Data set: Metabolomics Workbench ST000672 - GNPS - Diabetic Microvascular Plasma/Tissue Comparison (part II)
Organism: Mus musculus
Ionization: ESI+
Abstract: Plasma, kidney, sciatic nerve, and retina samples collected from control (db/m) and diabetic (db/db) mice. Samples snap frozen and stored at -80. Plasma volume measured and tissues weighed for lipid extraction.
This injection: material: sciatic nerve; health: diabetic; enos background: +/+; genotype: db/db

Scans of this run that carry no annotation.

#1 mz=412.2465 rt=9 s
83.0891/8
88.1141/19
100.1138/78
102.1282/8
132.1363/10
248.9355/7
274.9398/6
325.2654/8
325.2852/32
327.0273/6
351.9109/10
353.1883/22
394.3023/6
412.2457/100

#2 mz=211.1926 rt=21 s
88.1091/100
149.0532/4

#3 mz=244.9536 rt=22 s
80.9488/40
104.9934/41
162.9477/16
164.1544/15
174.1433/6
180.1740/6
181.1761/18
182.1639/8
184.9727/9
186.9955/22
209.1734/41
226.1820/7
227.1842/100
244.9533/64

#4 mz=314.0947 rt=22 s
150.0255/5
232.0920/100
273.1124/4
279.2328/3
297.1925/9
314.0947/33

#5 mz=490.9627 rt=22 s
104.9912/19
186.9986/48
212.1200/14
213.1194/16
244.9552/85
245.1133/26
268.9980/31
327.0956/14
327.1562/14
408.9640/53
409.1087/50
409.1566/69
417.1906/12
490.9627/100

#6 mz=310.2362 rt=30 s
101.0602/7
124.1206/3
175.0972/4
233.1564/10
236.1727/5
237.1685/15
250.1770/100
251.1417/5
265.1732/4
292.1984/7
292.2256/4
293.1935/31

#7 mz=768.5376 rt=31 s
376.2582/100
393.2847/77
751.5076/20
768.5336/24

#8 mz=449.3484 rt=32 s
74.0982/11
293.1832/1
302.1821/1
376.2577/11
432.2051/1
449.3490/100

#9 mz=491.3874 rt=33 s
102.1259/4
116.1427/36
376.2620/6
388.1819/3
409.1601/36
431.1507/2
450.0997/2
489.8333/2
491.3926/100

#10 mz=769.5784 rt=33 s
376.2590/100
377.2627/99
393.2859/63
394.2895/64
752.5138/23

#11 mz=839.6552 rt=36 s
88.1128/4
453.1649/4
463.3629/83
464.3664/100

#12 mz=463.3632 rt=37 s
88.1138/65
376.2599/15
463.3636/100
